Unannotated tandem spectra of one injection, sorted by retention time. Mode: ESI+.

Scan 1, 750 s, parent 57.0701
main peaks [> 25 %]: 53.002

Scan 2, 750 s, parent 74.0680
main peaks [> 25 %]: 56.050 56.058 59.521 68.526 74.068 | other peaks [≤ 25 %]: 57.034 69.525 71.029 71.530 72.028

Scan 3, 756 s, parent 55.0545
main peaks [> 25 %]: 53.039 55.054 | other peaks [≤ 25 %]: 53.002

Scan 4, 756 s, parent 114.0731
main peaks [> 25 %]: 71.029 72.937 90.948 91.057 | other peaks [≤ 25 %]: 68.050 72.081 73.047 80.034 91.001 108.958

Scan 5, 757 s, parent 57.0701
main peaks [> 25 %]: 53.002

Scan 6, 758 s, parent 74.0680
main peaks [> 25 %]: 56.050 56.058 59.521 74.068 | other peaks [≤ 25 %]: 57.034 60.022 68.526 69.027 71.029 71.530

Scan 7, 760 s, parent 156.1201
main peaks [> 25 %]: 105.073 133.104 | other peaks [≤ 25 %]: 72.937 77.042 93.037 96.052 114.965 121.068 138.091

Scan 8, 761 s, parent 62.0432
main peaks [> 25 %]: 62.043 | other peaks [≤ 25 %]: 55.439

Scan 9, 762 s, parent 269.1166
main peaks [> 25 %]: 175.075 251.106 269.115 | other peaks [≤ 25 %]: 121.064 205.122 223.110 227.104 251.177

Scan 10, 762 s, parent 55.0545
main peaks [> 25 %]: 53.039 55.055 | other peaks [≤ 25 %]: 51.023 53.003

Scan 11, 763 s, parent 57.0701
main peaks [> 25 %]: 53.002

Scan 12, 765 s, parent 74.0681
main peaks [> 25 %]: 56.050 56.058 59.521 68.526 | other peaks [≤ 25 %]: 56.910 57.034 69.525 71.029

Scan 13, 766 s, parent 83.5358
main peaks [> 25 %]: 55.055 56.050 72.028

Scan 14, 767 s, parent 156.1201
main peaks [> 25 %]: 105.073 133.104 | other peaks [≤ 25 %]: 77.042 92.082 93.037 113.964

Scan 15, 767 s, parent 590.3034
main peaks [> 25 %]: 465.221 466.228 590.303 | other peaks [≤ 25 %]: 349.209 393.200 406.209 407.214 422.238 464.218 467.237

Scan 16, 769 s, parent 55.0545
main peaks [> 25 %]: 53.039 55.055 | other peaks [≤ 25 %]: 53.003

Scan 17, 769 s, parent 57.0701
main peaks [> 25 %]: 53.003

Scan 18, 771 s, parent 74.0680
main peaks [> 25 %]: 56.050 56.058 59.521 68.526 71.029 | other peaks [≤ 25 %]: 57.034 60.022 69.027

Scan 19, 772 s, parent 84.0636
main peaks [> 25 %]: 56.050 | other peaks [≤ 25 %]: 52.375 62.627

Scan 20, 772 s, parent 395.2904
main peaks [> 25 %]: 70.065 87.092 330.242 359.268 377.279 | other peaks [≤ 25 %]: 88.076 245.189 273.185 360.250 377.231

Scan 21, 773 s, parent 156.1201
main peaks [> 25 %]: 105.073 133.104 | other peaks [≤ 25 %]: 72.937 77.042 93.037 113.963

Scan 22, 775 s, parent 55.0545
main peaks [> 25 %]: 53.039 55.054 | other peaks [≤ 25 %]: 51.023 53.002

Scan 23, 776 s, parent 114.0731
main peaks [> 25 %]: 71.029 72.937 90.948 91.057 | other peaks [≤ 25 %]: 68.049 72.081 73.047 80.034 92.052 108.958

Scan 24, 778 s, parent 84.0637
main peaks [> 25 %]: 52.997 56.050 60.958 | other peaks [≤ 25 %]: 59.889 67.895

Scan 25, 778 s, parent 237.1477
main peaks [> 25 %]: 191.106 219.137 237.146 | other peaks [≤ 25 %]: 69.070 95.086 97.101 121.101 123.080 151.111 191.143

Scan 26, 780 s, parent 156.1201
main peaks [> 25 %]: 105.073 133.104 | other peaks [≤ 25 %]: 72.937 77.042 93.036 96.053 131.974

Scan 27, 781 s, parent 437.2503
main peaks [> 25 %]: 144.044 145.048 391.244 437.251 | other peaks [≤ 25 %]: 312.142 331.223 377.227

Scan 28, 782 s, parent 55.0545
main peaks [> 25 %]: 53.039 55.054 | other peaks [≤ 25 %]: 51.023 53.003

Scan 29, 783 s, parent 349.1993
main peaks [> 25 %]: 349.198 | other peaks [≤ 25 %]: 92.083 139.180 204.038 233.114 247.129 285.183 313.180 331.189 331.226

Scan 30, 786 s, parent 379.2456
main peaks [> 25 %]: 344.257 361.284 | other peaks [≤ 25 %]: 72.081 175.075 245.190 255.174 273.184 290.211 379.244

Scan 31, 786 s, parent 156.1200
main peaks [> 25 %]: 105.073 133.104 | other peaks [≤ 25 %]: 77.042 93.036 95.049 96.052 113.964

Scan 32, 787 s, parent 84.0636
main peaks [> 25 %]: 56.050 | other peaks [≤ 25 %]: 62.979 79.004

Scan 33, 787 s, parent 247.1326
main peaks [> 25 %]: 131.085 145.101 173.096 173.132 201.127 219.101 247.131 | other peaks [≤ 25 %]: 119.085 229.085 229.158

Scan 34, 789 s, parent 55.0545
main peaks [> 25 %]: 53.039 55.054 | other peaks [≤ 25 %]: 51.023 53.002

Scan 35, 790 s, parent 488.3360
main peaks [> 25 %]: 428.315 488.340 | other peaks [≤ 25 %]: 92.081 271.205 381.279 410.305 447.270 470.328

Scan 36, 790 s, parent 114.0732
main peaks [> 25 %]: 72.937 90.948 91.057 | other peaks [≤ 25 %]: 68.050 71.029 72.081 73.047 80.034 108.958

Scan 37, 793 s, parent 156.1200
main peaks [> 25 %]: 105.073 133.104 | other peaks [≤ 25 %]: 72.937 77.042 93.037 95.049 96.052 113.963 114.965 132.977

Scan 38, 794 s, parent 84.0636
main peaks [> 25 %]: 56.050 | other peaks [≤ 25 %]: 52.901 54.064

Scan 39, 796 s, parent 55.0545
main peaks [> 25 %]: 53.039 55.054 | other peaks [≤ 25 %]: 53.002

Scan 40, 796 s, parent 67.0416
main peaks [> 25 %]: 53.003 53.998 65.039 | other peaks [≤ 25 %]: 53.912

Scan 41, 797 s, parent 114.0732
main peaks [> 25 %]: 72.937 90.948 | other peaks [≤ 25 %]: 73.047 91.057 108.958

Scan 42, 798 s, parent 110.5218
main peaks [> 25 %]: 87.004 88.004 97.009 | other peaks [≤ 25 %]: 55.055 72.937 77.999 93.070 96.009 108.027

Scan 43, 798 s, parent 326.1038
main peaks [> 25 %]: 285.078 303.088 | other peaks [≤ 25 %]: 267.067 321.099

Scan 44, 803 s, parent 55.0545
main peaks [> 25 %]: 53.039 55.054 | other peaks [≤ 25 %]: 53.003

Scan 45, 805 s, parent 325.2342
main peaks [> 25 %]: 325.235 | other peaks [≤ 25 %]: 81.070 83.085 95.085 105.070 109.101 133.100 211.147 289.178 307.240

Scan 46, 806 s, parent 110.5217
main peaks [> 25 %]: 87.004 97.009 | other peaks [≤ 25 %]: 77.998 88.004 96.009

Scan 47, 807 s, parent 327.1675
main peaks [> 25 %]: 202.083 203.091 327.164 | other peaks [≤ 25 %]: 147.044 147.065 188.068 207.137 217.142 283.091 291.195

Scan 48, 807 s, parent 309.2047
main peaks [> 25 %]: 309.203 | other peaks [≤ 25 %]: 81.070 107.085 109.065 119.085 121.100 249.184 263.200 273.184 291.195

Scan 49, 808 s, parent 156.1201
main peaks [> 25 %]: 105.073 133.104 | other peaks [≤ 25 %]: 72.937 77.042 90.948 93.036 113.964 114.966 131.974 132.976

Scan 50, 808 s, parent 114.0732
main peaks [> 25 %]: 72.937 90.948 | other peaks [≤ 25 %]: 73.047 91.057 108.958

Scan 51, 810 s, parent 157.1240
main peaks [> 25 %]: 115.964 133.974 | other peaks [≤ 25 %]: 74.938 92.948 105.073 106.072 134.106

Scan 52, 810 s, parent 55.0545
main peaks [> 25 %]: 53.039 55.054 | other peaks [≤ 25 %]: 51.023 53.002

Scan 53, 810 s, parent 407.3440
main peaks [> 25 %]: 307.241 353.247 371.257 | other peaks [≤ 25 %]: 213.164 231.174 243.138 325.252 335.236 347.218 389.268

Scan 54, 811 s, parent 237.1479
main peaks [> 25 %]: 219.137 237.146 | other peaks [≤ 25 %]: 81.070 95.085 121.101 135.080 159.117 173.132 191.143 201.127

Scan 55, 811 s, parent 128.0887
main peaks [> 25 %]: 77.042 93.037 105.073 | other peaks [≤ 25 %]: 59.031 62.990 75.026 81.000 82.065 85.007 128.089

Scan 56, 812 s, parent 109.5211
main peaks [> 25 %]: 87.004 96.009

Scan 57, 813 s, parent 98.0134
main peaks [> 25 %]: 56.943 72.937 87.004 | other peaks [≤ 25 %]: 55.935 70.065 77.999 90.948 96.009

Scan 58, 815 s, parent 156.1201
main peaks [> 25 %]: 105.073 133.104 | other peaks [≤ 25 %]: 72.937 77.042 93.037 113.964 114.965 123.084 131.974 132.976

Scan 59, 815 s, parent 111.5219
main peaks [> 25 %]: 88.004 89.002 97.009 98.007 | other peaks [≤ 25 %]: 70.942 88.952 106.015 107.012 109.027

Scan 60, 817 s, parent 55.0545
main peaks [> 25 %]: 53.039 55.054 | other peaks [≤ 25 %]: 53.002

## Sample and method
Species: Homo sapiens
Preparation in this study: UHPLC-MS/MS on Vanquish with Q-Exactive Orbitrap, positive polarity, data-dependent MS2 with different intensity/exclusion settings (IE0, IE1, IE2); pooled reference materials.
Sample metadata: material: stool; method: LC-MS/MS positive, data-dependent MS2 setting IE2; treatment: omnivore diet; extract: wet
Data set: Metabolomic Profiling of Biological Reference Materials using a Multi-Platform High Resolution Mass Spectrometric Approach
